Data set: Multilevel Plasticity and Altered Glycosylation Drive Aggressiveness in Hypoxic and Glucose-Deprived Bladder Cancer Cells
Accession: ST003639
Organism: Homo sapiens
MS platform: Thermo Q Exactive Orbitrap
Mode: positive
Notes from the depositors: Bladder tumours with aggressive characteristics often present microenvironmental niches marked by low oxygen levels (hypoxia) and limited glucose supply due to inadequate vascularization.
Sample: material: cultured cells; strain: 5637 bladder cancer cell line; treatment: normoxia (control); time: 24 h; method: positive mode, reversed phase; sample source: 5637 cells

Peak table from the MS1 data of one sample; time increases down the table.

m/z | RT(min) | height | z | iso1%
124.0245 | 0.04 | 5.7e4 | - | -
232.0137 | 0.04 | 5.5e4 | - | -
141.9645 | 0.06 | 1.8e5 | - | -
130.9713 | 0.06 | 9.6e4 | - | -
203.1431 | 0.08 | 5.3e4 | - | -
80.0252 | 0.12 | 5.5e4 | - | -
139.0199 | 0.15 | 8.2e4 | - | -
247.2055 | 0.15 | 6.0e4 | - | -
199.1804 | 0.15 | 5.8e4 | - | -
257.9674 | 0.15 | 5.0e4 | - | -
115.5389 | 0.17 | 7.6e4 | - | -
123.0553 | 0.17 | 5.8e4 | - | -
162.9736 | 0.17 | 5.2e4 | - | -
143.1432 | 0.19 | 6.9e4 | - | -
122.0280 | 0.19 | 5.6e4 | - | -
172.1694 | 0.19 | 5.6e4 | - | -
115.9681 | 0.21 | 6.0e4 | - | -
83.0610 | 0.21 | 5.3e4 | - | -
132.0807 | 0.23 | 6.5e4 | - | -
325.9203 | 0.23 | 6.0e4 | - | -
113.9598 | 0.25 | 1.6e5 | - | -
130.9614 | 0.25 | 7.8e4 | - | -
528.4985 | 0.25 | 7.6e4 | - | -
97.1018 | 0.25 | 7.1e4 | - | -
119.0287 | 0.25 | 5.8e4 | - | -
169.9897 | 0.25 | 4.9e4 | - | -
126.9722 | 0.25 | 4.8e4 | - | -
136.0384 | 0.27 | 9.6e4 | - | -
120.0280 | 0.27 | 6.2e4 | - | -
182.0289 | 0.27 | 6.2e4 | - | -
102.0222 | 0.27 | 6.2e4 | - | -
105.9556 | 0.32 | 6.1e4 | - | -
137.9643 | 0.32 | 5.6e4 | - | -
121.9662 | 0.34 | 7.1e4 | - | -
116.9722 | 0.34 | 6.1e4 | - | -
136.0165 | 0.36 | 1.9e5 | - | -
195.1379 | 0.36 | 6.7e4 | - | -
327.9181 | 0.38 | 6.3e4 | - | -
163.9766 | 0.40 | 6.3e4 | - | -
141.9826 | 0.43 | 5.9e4 | - | -
98.5385 | 0.43 | 5.4e4 | - | -
113.9510 | 0.45 | 1.3e5 | - | -
98.5158 | 0.45 | 8.1e4 | - | -
143.1258 | 0.45 | 6.7e4 | - | -
130.9330 | 0.45 | 6.1e4 | - | -
202.0118 | 0.45 | 5.9e4 | - | -
80.0253 | 0.45 | 5.7e4 | - | -
130.9501 | 0.45 | 5.7e4 | - | -
120.0278 | 0.47 | 6.8e4 | - | -
88.1127 | 0.47 | 6.2e4 | - | -
392.2871 | 0.47 | 6.0e4 | - | -
139.0203 | 0.49 | 8.7e4 | - | -
294.8626 | 0.49 | 6.7e4 | - | -
132.9028 | 0.49 | 6.6e4 | - | -
119.0287 | 0.49 | 6.6e4 | - | -
121.0077 | 0.49 | 5.2e4 | - | -
115.5389 | 0.51 | 7.4e4 | - | -
119.0496 | 0.51 | 7.1e4 | - | -
109.0110 | 0.51 | 6.3e4 | - | -
123.0553 | 0.51 | 6.1e4 | - | -
182.9918 | 0.51 | 5.9e4 | - | -
115.9795 | 0.51 | 5.5e4 | - | -
136.0647 | 0.53 | 1.8e5 | - | -
113.9971 | 0.53 | 1.7e5 | - | -
164.0788 | 0.53 | 6.5e4 | - | -
88.5097 | 0.55 | 1.9e5 | - | -
136.0162 | 0.57 | 2.1e5 | - | -
113.9598 | 0.57 | 1.6e5 | - | -
141.9533 | 0.57 | 1.2e5 | - | -
139.0207 | 0.57 | 7.4e4 | - | -
161.0120 | 0.57 | 5.7e4 | - | -
404.8154 | 0.57 | 4.7e4 | - | -
135.9802 | 0.60 | 1.9e5 | - | -
113.9709 | 0.60 | 1.7e5 | - | -
141.9684 | 0.60 | 1.1e5 | - | -
141.9144 | 0.60 | 1.0e5 | - | -
136.0120 | 0.62 | 2.2e5 | - | -
113.9582 | 0.62 | 2.0e5 | - | -
113.9607 | 0.62 | 1.1e5 | - | -
130.9584 | 0.62 | 1.1e5 | - | -
130.9270 | 0.62 | 9.3e4 | - | -
130.9717 | 0.62 | 8.3e4 | - | -
219.1127 | 0.62 | 6.2e4 | - | -
239.9664 | 0.64 | 2.9e5 | - | -
186.6340 | 0.64 | 1.8e5 | - | -
94.5460 | 0.64 | 1.5e5 | - | -
136.0172 | 0.64 | 1.3e5 | - | -
281.1652 | 0.64 | 6.4e4 | - | -
209.1536 | 0.64 | 5.4e4 | - | -
124.0413 | 0.66 | 3.7e5 | - | -
83.0394 | 0.66 | 3.5e5 | - | -
136.0302 | 0.66 | 3.2e5 | - | -
241.9995 | 0.66 | 3.0e5 | - | -
215.9934 | 0.66 | 2.9e5 | - | -
84.0120 | 0.66 | 2.8e5 | - | -
124.0246 | 0.66 | 2.7e5 | - | -
102.0223 | 0.66 | 2.7e5 | - | -
151.9497 | 0.66 | 2.6e5 | - | -
142.0349 | 0.66 | 2.6e5 | - | -
72.0815 | 0.66 | 2.5e5 | - | -
223.9887 | 0.66 | 2.5e5 | - | -
89.1079 | 0.66 | 2.4e5 | - | -
74.5313 | 0.66 | 2.3e5 | - | -
168.0254 | 0.66 | 2.3e5 | - | -
201.0607 | 0.66 | 2.2e5 | - | -
74.0329 | 0.66 | 2.2e5 | - | -
101.0257 | 0.66 | 2.2e5 | - | -
153.9485 | 0.66 | 2.1e5 | - | -
83.0152 | 0.66 | 1.9e5 | - | -
95.0444 | 0.66 | 1.9e5 | - | -
216.9507 | 0.66 | 1.6e5 | - | -
141.0508 | 0.66 | 1.5e5 | - | -
165.0510 | 0.66 | 1.4e5 | - | -
118.0352 | 0.66 | 1.4e5 | - | -
190.9793 | 0.66 | 1.3e5 | - | -
192.9764 | 0.66 | 1.2e5 | - | -
86.9933 | 0.66 | 1.2e5 | - | -
91.0453 | 0.66 | 1.1e5 | - | -
117.1025 | 0.66 | 1.1e5 | - | -
94.5473 | 0.66 | 9.2e4 | - | -
242.0346 | 0.66 | 5.4e4 | - | -
129.1388 | 0.68 | 3.5e5 | - | -
112.1124 | 0.68 | 1.9e5 | - | -
158.1652 | 0.68 | 1.5e5 | - | -
170.0924 | 0.68 | 1.2e5 | - | -
161.1284 | 0.68 | 1.1e5 | - | -
189.1730 | 0.68 | 9.7e4 | - | -
189.1346 | 0.70 | 2.2e5 | - | -
196.9613 | 0.73 | 3.7e5 | - | -
199.1305 | 0.73 | 2.7e5 | - | -
129.0525 | 0.73 | 2.5e5 | - | -
168.9655 | 0.73 | 2.4e5 | - | -
171.0993 | 0.73 | 2.1e5 | - | -
110.0716 | 0.73 | 2.1e5 | - | -
183.0628 | 0.73 | 1.7e5 | - | -
143.0679 | 0.73 | 1.4e5 | - | -
173.0785 | 0.73 | 1.1e5 | - | -
197.0785 | 0.73 | 1.1e5 | - | -
271.1877 | 0.73 | 1.1e5 | - | -
245.0783 | 0.73 | 1.1e5 | - | -
273.1670 | 0.73 | 1.0e5 | - | -
225.1096 | 0.73 | 1.0e5 | - | -
188.1594 | 0.73 | 6.9e4 | - | -
191.1041 | 0.75 | 2.7e5 | - | -
189.1597 | 0.75 | 2.6e5 | - | -
237.1460 | 0.75 | 2.5e5 | - | -
101.0036 | 0.75 | 2.4e5 | - | -
139.0731 | 0.75 | 1.9e5 | - | -
111.0532 | 0.75 | 1.8e5 | - | -
209.1148 | 0.75 | 1.8e5 | - | -
533.4539 | 0.75 | 1.7e5 | - | -
140.9714 | 0.75 | 1.4e5 | - | -
210.1577 | 0.75 | 1.4e5 | - | -
178.0586 | 0.75 | 1.4e5 | - | -
309.2033 | 0.75 | 1.2e5 | - | -
519.4382 | 0.75 | 1.1e5 | - | -
150.0891 | 0.75 | 1.1e5 | - | -
413.2660 | 0.75 | 1.1e5 | - | -
164.1048 | 0.75 | 1.1e5 | - | -
207.0991 | 0.75 | 7.3e4 | - | -
193.1198 | 0.75 | 6.6e4 | - | -
197.1009 | 0.77 | 3.6e5 | - | -
257.0420 | 0.77 | 1.3e5 | - | -
320.8664 | 0.77 | 1.2e5 | - | -
267.1929 | 0.77 | 6.5e4 | - | -
150.0138 | 0.79 | 3.5e5 | - | -
265.1115 | 0.79 | 2.9e5 | - | -
196.8778 | 0.79 | 1.9e5 | - | -
260.1967 | 0.79 | 1.2e5 | - | -
214.0062 | 0.81 | 3.7e5 | - | -
150.1125 | 0.81 | 3.5e5 | - | -
133.0607 | 0.81 | 3.1e5 | - | -
177.0246 | 0.81 | 3.0e5 | - | -
238.8624 | 0.81 | 2.7e5 | - | -
193.9826 | 0.81 | 2.4e5 | - | -
86.0607 | 0.81 | 2.2e5 | - | -
76.0400 | 0.81 | 1.6e5 | - | -
215.9645 | 0.81 | 1.3e5 | - | -
182.9021 | 0.81 | 1.0e5 | - | -
290.9640 | 0.81 | 6.8e4 | - | -
158.9220 | 0.84 | 3.7e5 | - | -
326.0138 | 0.84 | 3.5e5 | - | -
253.0082 | 0.84 | 3.4e5 | - | -
297.9673 | 0.84 | 2.5e5 | - | -
113.0001 | 0.84 | 2.3e5 | - | -
106.0502 | 0.84 | 2.2e5 | - | -
129.0660 | 0.84 | 2.1e5 | - | -
201.9275 | 0.84 | 1.7e5 | - | -
136.0139 | 0.84 | 1.6e5 | - | -
258.8651 | 0.84 | 1.5e5 | - | -
347.9959 | 0.84 | 1.5e5 | - | -
124.9377 | 0.84 | 1.4e5 | - | -
342.8471 | 0.84 | 1.1e5 | - | -
323.0110 | 0.84 | 1.1e5 | - | -
346.0388 | 0.84 | 8.9e4 | - | -
100.0843 | 0.84 | 8.1e4 | - | -
110.1049 | 0.84 | 7.9e4 | - | -
70.0659 | 0.86 | 3.6e5 | - | -
81.0535 | 0.86 | 3.5e5 | - | -
278.8806 | 0.86 | 2.0e5 | - | -
